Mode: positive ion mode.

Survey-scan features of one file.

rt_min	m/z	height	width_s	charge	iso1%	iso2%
0.61	130.967	5.5e1	21	-	-	-
0.70	110.000	7.8e2	4	-	-	-
0.70	639.880	1.4e2	4	-	-	-
0.71	223.988	4.0e2	4	-	-	-
0.71	182.962	3.4e2	5	-	-	-
0.71	112.007	2.8e2	5	-	-	-
0.71	200.973	2.6e2	4	-	-	-
0.71	111.011	2.6e2	4	-	-	-
0.71	213.915	2.5e2	4	-	-	-
0.71	640.877	2.0e2	3	-	-	-
0.71	638.877	1.7e2	4	-	-	-
0.71	641.874	1.6e2	4	-	-	-
0.71	224.990	1.5e2	3	-	-	-
0.71	225.988	1.4e2	4	-	-	-
0.71	114.988	1.3e2	4	-	-	-
0.71	669.831	1.3e2	4	-	-	-
0.71	183.965	1.3e2	4	-	-	-
0.71	670.834	1.2e2	4	-	-	-
0.71	184.961	1.2e2	4	-	-	-
0.71	642.873	1.1e2	4	-	-	-
0.71	112.968	1.1e2	4	-	-	-
0.71	384.927	1.0e2	3	-	-	-
0.71	672.824	1.0e2	4	-	-	-
0.71	202.973	9.6e1	4	-	-	-
0.71	201.975	9.1e1	3	-	-	-
0.71	383.930	8.7e1	4	-	-	-
0.71	214.913	8.3e1	4	-	-	-
0.71	410.926	7.3e1	4	-	-	-
0.71	270.947	6.1e1	3	-	-	-
0.71	412.921	5.9e1	3	-	-	-
0.72	254.940	2.2e2	3	-	-	-
0.72	671.832	1.4e2	3	-	-	-
0.72	382.928	1.3e2	4	-	-	-
0.72	128.021	1.2e2	5	-	-	-
0.72	151.036	1.1e2	5	-	-	-
0.72	231.924	1.0e2	3	-	-	-
0.72	643.853	7.8e1	3	-	-	-
0.73	140.961	2.8e2	5	-	-	-
0.73	299.900	9.9e1	4	-	-	-
0.73	385.907	6.7e1	4	-	-	-
0.74	141.962	8.6e1	4	-	-	-
0.74	244.874	5.3e1	4	-	-	-
0.76	472.818	6.7e1	2	-	-	-
0.77	526.752	3.5e2	3	-	-	-
0.77	528.753	1.6e2	3	-	-	-
0.77	694.679	1.2e2	3	-	-	-
0.77	780.626	6.7e1	3	-	-	-
0.78	458.766	8.2e2	3	1	8	48
0.78	544.726	5.4e2	3	1	10	-
0.78	274.874	2.5e2	3	-	-	-
0.78	712.649	1.2e2	4	-	-	-
0.78	190.913	1.1e2	3	-	-	-
0.78	1048.480	1.1e2	3	-	-	-
0.78	543.733	7.4e1	3	-	-	-
0.79	632.645	3.7e2	2	-	-	-
0.79	716.609	3.3e2	2	-	-	-
0.79	464.726	2.5e2	2	-	-	-
0.79	718.605	2.5e2	3	-	-	-
0.79	548.690	2.4e2	2	-	-	-
0.79	800.568	2.2e2	3	-	-	-
0.79	802.558	1.8e2	2	-	-	-
0.79	794.601	1.4e2	2	-	-	-
0.79	1052.451	1.3e2	3	-	-	-
0.79	784.594	1.2e2	2	-	-	-
0.79	796.603	1.0e2	3	-	-	-
0.79	960.485	8.1e1	3	-	-	-
0.79	1290.365	7.7e1	3	-	-	-
0.79	290.843	3.0e3	3	-	-	-
0.79	206.878	1.8e3	2	-	-	-
0.79	292.846	1.0e3	3	-	-	-
0.79	122.922	1.0e3	2	-	-	-
0.79	124.924	2.2e2	4	-	-	-
0.79	374.806	1.8e2	3	-	-	-
0.79	626.687	1.6e2	3	-	-	-
0.79	880.562	1.1e2	3	-	-	-
0.79	806.534	1.0e2	2	-	-	-
0.79	966.511	8.6e1	3	-	-	-
0.79	610.716	8.5e1	3	-	-	-
0.81	214.846	1.1e2	4	-	-	-
0.83	484.702	1.5e2	3	-	-	-
0.83	486.703	6.3e1	3	-	-	-
0.83	105.111	5.6e1	3	-	-	-
0.84	174.892	1.8e2	6	-	-	-
0.84	133.063	6.1e1	3	-	-	-
0.85	186.019	1.2e2	2	-	-	-
0.85	258.111	1.1e2	3	-	-	-
0.85	310.823	1.1e2	5	-	-	-
0.85	148.058	5.5e2	3	-	-	-
0.85	102.055	1.4e2	3	-	-	-
0.86	147.077	2.5e2	4	-	-	-
0.86	104.070	1.4e2	2	-	-	-
0.87	104.105	2.4e2	4	-	-	-
0.87	215.019	1.5e2	4	-	-	-
0.87	219.027	1.3e2	4	-	-	-
0.90	455.113	5.0e2	2	-	-	-
0.90	457.109	7.2e1	3	-	-	-
0.90	138.052	3.9e2	3	-	-	-
0.91	293.060	6.9e2	3	-	-	-
0.92	263.015	5.1e2	8	-	-	-
0.92	116.068	4.5e2	2	-	-	-
0.92	264.025	6.0e1	4	-	-	-
0.93	490.175	2.4e2	4	-	-	-
0.93	503.205	7.6e1	4	-	-	-
0.93	161.093	6.6e1	3	-	-	-
0.94	543.125	8.2e2	3	1	23	13
0.94	383.079	5.7e2	5	1	15	-
0.94	325.111	4.7e2	3	-	-	-
0.94	335.063	4.1e2	2	1	13	-
0.94	127.039	2.6e2	3	-	-	-
0.94	343.123	2.5e2	3	-	-	-
0.94	145.050	1.6e2	3	-	-	-
0.94	489.194	1.3e2	4	-	-	-
0.94	505.176	1.2e2	3	-	-	-
0.94	123.055	1.1e2	2	-	-	-
0.94	1407.410	1.1e2	3	-	-	-
0.94	361.136	1.0e2	3	-	-	-
0.94	279.050	7.8e1	5	-	-	-
0.94	783.212	7.7e1	3	-	-	-
0.94	883.240	7.1e1	3	-	-	-
0.94	677.177	5.4e1	2	-	-	-
0.95	348.067	7.9e2	2	-	-	-
0.95	276.119	3.6e2	2	-	-	-
0.95	738.143	1.5e2	3	1	67	-
0.95	349.075	1.4e2	2	-	-	-
0.95	484.113	1.1e2	3	-	-	-
0.95	712.194	9.7e1	2	-	-	-
0.95	476.162	7.5e1	4	1	23	-
0.96	382.079	7.6e2	5	-	-	-
0.96	723.189	4.0e2	4	-	-	-
0.96	365.104	3.1e2	4	-	-	-
0.96	576.095	7.7e1	4	1	41	-
0.96	514.129	7.6e1	5	-	-	-
0.96	725.193	7.0e1	4	-	-	-
0.96	837.117	5.8e1	4	-	-	-
0.96	396.036	8.1e1	7	-	-	-
0.96	275.994	5.9e1	9	-	-	-
0.97	859.106	7.8e1	2	-	-	-
0.98	517.000	1.1e2	6	-	-	-
1.00	118.085	1.3e2	3	-	-	-
1.00	460.199	9.7e1	4	-	-	-
1.04	277.030	6.6e1	11	-	-	-
1.29	118.085	1.9e2	4	-	-	-
1.30	484.118	1.3e2	2	-	-	-
1.32	349.072	1.1e2	5	-	-	-
1.32	161.092	7.5e1	3	-	-	-
1.33	364.064	5.3e1	4	-	-	-
1.44	133.033	8.4e1	6	-	-	-
1.51	449.977	9.8e1	5	-	-	-
1.51	169.012	2.2e2	6	1	14	-
1.51	242.990	2.0e2	7	1	12	10
1.51	450.976	7.9e1	4	1	29	-
1.51	113.023	7.3e1	6	-	-	-
1.51	222.062	6.9e1	4	-	-	-
1.51	227.016	6.2e1	3	-	-	-
1.52	157.013	7.3e1	3	-	-	-
1.52	143.037	6.4e1	8	-	-	-
1.52	141.020	6.3e1	3	-	-	-
1.53	111.007	7.2e1	6	-	-	-
1.54	393.981	4.3e2	5	1	14	-
1.54	437.971	3.0e2	4	-	-	-
1.54	409.020	7.7e1	6	-	-	-
1.55	438.979	2.8e2	5	1	22	39
1.55	129.018	2.4e2	5	-	-	-
1.55	139.002	2.3e2	5	-	-	-
1.55	230.992	6.0e1	3	-	-	-
1.60	337.089	1.1e2	7	2	35	-
1.68	228.967	6.0e1	5	-	-	-
1.71	141.959	6.2e1	24	-	-	-
1.79	123.042	4.5e2	5	1	11	-
1.79	165.052	4.3e2	4	-	-	-
1.81	322.081	3.6e2	4	1	20	-
1.81	643.164	2.4e2	3	-	-	-
1.81	322.588	1.2e2	4	2	60	-
1.81	514.122	9.9e1	4	-	-	-
1.81	130.049	8.1e1	4	-	-	-
1.82	330.059	1.9e2	4	-	-	-
1.83	332.135	2.0e2	3	-	-	-
1.84	113.035	7.1e1	3	-	-	-
1.88	308.087	7.2e1	4	2	21	-
1.88	355.078	6.2e1	5	-	-	-
1.89	182.077	6.2e2	3	-	-	-
1.89	165.052	4.4e2	3	-	-	-
1.89	307.078	3.7e2	4	2	27	-
1.89	136.075	2.6e2	3	1	13	-
1.89	484.113	1.3e2	3	-	-	-
1.89	183.086	9.2e1	3	-	-	-
1.89	614.159	8.7e1	4	-	-	-
1.89	355.072	6.9e1	5	-	-	-
1.89	666.065	6.0e1	2	-	-	-
1.89	119.050	5.7e1	4	-	-	-
1.89	346.055	2.0e2	3	1	7	-
1.89	101.023	1.4e2	4	-	-	-
1.89	407.997	1.0e2	2	-	-	-
1.89	147.044	9.2e1	3	-	-	-
1.89	289.975	8.7e1	4	-	-	-
1.89	152.058	7.0e1	4	-	-	-
1.89	269.162	6.3e1	3	-	-	-
1.94	158.963	7.0e1	6	-	-	-
1.97	132.099	4.5e2	2	1	10	-
1.97	348.070	2.2e2	4	-	-	-
1.99	269.109	2.3e2	3	-	-	-
1.99	136.061	2.2e2	3	-	-	-
2.05	132.096	5.7e2	2	-	-	-
2.05	133.105	6.4e1	4	-	-	-
2.06	152.059	1.0e2	4	-	-	-
2.14	334.161	6.1e1	3	-	-	-
2.20	261.146	5.7e1	2	-	-	-
2.23	128.953	5.3e1	22	-	-	-
2.24	141.959	6.2e1	21	-	-	-
2.39	158.962	1.0e2	18	-	-	-
2.47	247.127	7.5e1	3	-	-	-
2.48	141.961	5.7e1	10	-	-	-
2.56	120.075	7.0e2	3	-	-	-
2.56	167.090	1.8e2	3	-	-	-
2.56	121.085	1.4e2	2	-	-	-
2.56	131.050	7.9e1	3	-	-	-
2.61	434.160	7.6e1	3	-	-	-
2.64	130.968	6.7e1	50	-	-	-
2.68	281.146	9.2e1	4	-	-	-
2.71	220.118	2.6e2	3	-	-	-
2.72	404.148	1.1e2	3	-	-	-
2.73	308.092	1.0e2	4	-	-	-
2.74	219.133	1.4e2	4	-	-	-
2.76	128.953	5.5e1	35	-	-	-
2.79	308.088	8.4e1	3	-	-	-
2.87	233.151	6.4e1	4	-	-	-
2.93	474.171	3.7e2	3	-	-	-
2.99	130.968	5.5e1	13	-	-	-
3.10	235.144	9.3e1	3	-	-	-
3.15	449.195	1.1e2	3	-	-	-
3.17	158.962	1.1e2	58	-	-	-
3.17	128.950	5.8e1	10	-	-	-
3.21	205.097	3.1e2	3	-	-	-
3.24	307.171	6.7e1	4	-	-	-
3.27	561.239	1.3e2	3	-	-	-
3.42	113.965	7.0e1	98	-	-	-
3.42	130.968	6.0e1	19	-	-	-
3.48	130.970	5.9e1	3	-	-	-
3.52	611.152	8.2e1	2	-	-	-
3.60	436.174	8.3e1	6	-	-	-
3.62	581.139	4.4e3	3	1	30	8
3.62	1161.283	1.1e2	2	-	-	-
3.62	563.133	9.2e1	3	-	-	-
3.62	607.601	5.8e1	2	-	-	-
3.63	580.132	8.1e1	3	-	-	-
3.63	579.129	5.4e1	3	-	-	-
3.64	438.187	1.6e2	4	-	-	-
3.66	177.055	5.5e1	4	-	-	-
3.69	449.111	6.2e1	3	-	-	-
3.74	406.164	5.9e1	3	-	-	-
3.77	408.175	1.2e2	3	-	-	-
3.79	128.952	5.5e1	21	1	7	-
3.80	595.158	1.6e2	3	-	-	-
3.81	581.141	4.1e3	7	1	35	-
3.81	580.139	1.3e2	7	-	-	-
3.81	584.152	7.5e1	5	-	-	-
3.82	613.136	9.9e1	7	-	-	-
3.82	579.130	6.9e1	5	-	-	-
3.82	680.063	6.0e1	3	1	58	-
3.86	408.181	1.8e2	5	-	-	-
3.86	406.167	1.2e2	8	1	19	-
3.86	158.965	8.3e1	5	-	-	-
3.86	635.057	5.4e1	3	-	-	-
3.87	583.155	4.3e2	3	-	-	-
3.87	1161.290	1.2e2	2	-	-	-
3.87	245.186	9.1e1	2	-	-	-
3.87	608.101	7.0e1	2	-	-	-
3.87	1214.200	6.9e1	5	-	-	-
3.88	563.139	1.3e2	6	-	-	-
3.89	1145.298	7.9e1	2	-	-	-
3.90	566.154	1.2e3	3	1	28	-
3.90	547.138	1.3e2	3	-	-	-
3.91	233.086	7.2e1	3	-	-	-
3.93	449.108	2.1e2	3	-	-	-
3.94	612.160	2.3e3	3	1	26	-
3.94	664.069	2.1e2	3	-	-	-
3.94	610.147	1.9e2	3	-	-	-
3.94	665.075	1.7e2	3	1	29	-
3.94	643.148	1.3e2	4	-	-	-
3.94	1274.215	9.8e1	2	-	-	-
4.00	113.965	6.6e1	42	-	-	-
4.02	595.163	3.0e2	3	1	29	-
4.02	581.141	9.4e1	5	-	-	-
4.04	652.813	6.2e1	2	-	-	-
4.08	565.145	3.4e3	3	1	31	7
4.08	727.202	6.6e1	4	-	-	-
4.10	340.073	5.7e2	3	1	21	-
4.10	730.040	1.7e2	2	-	-	-
4.10	787.220	8.9e1	3	1	26	-
4.10	434.015	8.5e1	3	-	-	-
4.11	437.991	1.3e2	3	1	26	-
4.13	450.108	5.3e2	3	-	-	-
4.13	431.094	7.1e1	2	-	-	-
4.17	618.061	8.8e1	4	-	-	-
4.17	619.069	6.3e1	4	1	42	-
4.17	1129.294	5.5e1	4	-	-	-
4.18	566.154	1.8e3	4	1	24	6
4.18	1183.219	6.6e1	3	-	-	-
4.18	548.147	6.5e1	3	-	-	-
4.18	587.130	5.6e1	5	-	-	-
4.18	664.068	5.4e1	4	-	-	-
4.19	130.969	6.1e1	7	-	-	-
4.27	236.181	3.2e2	3	-	-	-
4.30	596.163	2.7e3	4	1	25	6
4.30	433.110	3.3e2	4	1	23	-
4.30	1242.222	1.5e2	3	1	84	-
4.30	648.073	2.4e2	3	-	-	-
4.30	649.083	1.8e2	4	-	-	-
4.30	617.144	7.3e1	3	-	-	-
4.35	480.223	2.8e2	3	1	29	7
4.35	130.968	7.2e1	47	-	-	-
4.40	757.192	4.6e3	3	1	34	9
4.40	179.070	7.1e1	2	-	-	-
4.40	566.160	5.3e1	3	-	-	-
4.41	810.108	5.7e1	3	-	-	-
4.42	482.233	2.1e2	3	-	-	-
4.43	626.175	3.2e3	3	1	23	5
4.43	787.202	3.1e3	3	1	37	12
4.43	463.122	2.0e2	3	1	25	-
4.43	1302.262	9.3e1	4	1	119	54
4.43	647.154	6.7e1	3	-	-	-
4.44	678.085	2.3e2	4	1	65	19
4.46	480.221	2.2e2	4	1	32	-
4.52	482.233	1.6e2	4	1	23	-
4.54	683.141	2.7e2	3	-	-	-
4.58	433.115	3.0e2	4	1	22	-
4.59	757.188	1.0e2	3	1	32	-
4.60	787.201	1.1e2	2	-	-	-
4.66	339.071	2.0e2	3	-	-	-
4.66	520.187	9.6e1	3	-	-	-
4.67	503.189	2.9e2	3	1	41	-
4.67	758.191	1.1e2	3	-	-	-
4.67	593.142	1.0e2	4	-	-	-
4.67	341.136	7.3e1	4	-	-	-
4.68	757.193	2.7e2	3	1	37	-
4.71	147.045	9.3e1	3	-	-	-
4.72	113.966	6.5e1	29	-	-	-
4.73	463.120	4.5e2	3	1	28	7
4.75	449.107	1.8e2	3	1	22	-
4.78	128.952	6.1e1	22	-	-	-
4.79	321.061	8.8e1	3	-	-	-
4.85	801.215	6.3e3	3	1	35	10
4.85	855.139	8.6e1	3	-	-	-
4.85	854.131	7.5e1	3	-	-	-
4.85	805.228	6.4e1	3	-	-	-
4.87	741.197	3.8e3	3	1	33	11
4.88	772.208	2.8e3	4	1	27	-
4.88	331.079	4.7e2	3	-	-	-
4.88	493.131	4.4e2	3	1	30	8
4.89	825.123	9.6e1	3	-	-	-
4.89	177.058	6.4e1	5	-	-	-
4.90	824.118	9.7e1	4	-	-	-
4.92	655.181	2.6e2	3	1	37	-
4.92	347.075	7.9e1	2	-	-	-
4.96	515.152	1.6e2	3	-	-	-
4.99	182.191	7.5e1	3	1	11	-
5.04	639.186	9.7e2	3	1	35	8
5.04	130.966	6.8e1	9	-	-	-
5.12	577.155	3.2e2	4	1	36	-
5.12	626.180	7.6e1	4	1	35	-
5.14	741.197	4.4e2	3	1	38	13
5.14	743.184	6.1e1	4	-	-	-
5.16	801.214	1.1e2	3	-	-	-
5.16	802.233	7.1e1	4	-	-	-
5.17	771.207	4.1e2	4	1	41	15
5.17	111.019	5.3e1	36	-	-	-
5.22	130.967	5.5e1	3	-	-	-
5.25	353.087	2.2e2	3	1	20	-
5.26	859.198	7.1e1	3	1	70	-
5.30	1038.166	1.3e2	2	1	73	-
5.30	592.053	6.7e1	4	-	-	-
5.31	493.120	3.6e3	5	1	33	-
5.31	985.255	6.4e2	3	1	48	16
5.31	495.142	3.0e2	4	-	-	-
5.31	588.080	8.3e1	4	-	-	-
5.31	522.247	6.5e1	5	-	-	-
5.31	496.134	6.4e1	3	-	-	-
5.32	331.082	9.9e1	4	1	25	-
5.34	463.121	2.2e2	3	1	24	-
5.34	214.181	1.3e2	4	-	-	-
5.40	130.967	6.8e1	11	-	-	-
5.43	128.953	6.2e1	37	-	-	-
5.50	744.215	5.9e1	3	-	-	-
5.51	831.225	2.6e2	3	1	40	-
5.53	493.132	3.3e2	4	1	28	-
5.54	689.202	3.5e2	4	1	41	-
5.54	745.188	7.1e1	5	1	50	-
5.55	719.214	4.2e2	4	1	38	-
5.55	515.148	1.3e2	4	-	-	-
5.63	130.968	7.5e1	19	-	-	-
5.65	659.186	7.8e1	5	-	-	-
5.66	719.210	6.2e1	5	-	-	-
5.68	801.215	2.7e2	3	1	44	13
5.72	689.203	4.3e2	4	1	38	-
5.75	771.199	5.5e1	5	-	-	-
5.80	411.036	2.1e2	4	-	-	-
5.83	579.130	8.2e1	5	-	-	-
5.84	557.165	1.5e2	3	1	27	-
5.86	113.965	7.6e1	114	-	-	-
5.96	1462.230	5.3e1	5	-	-	-
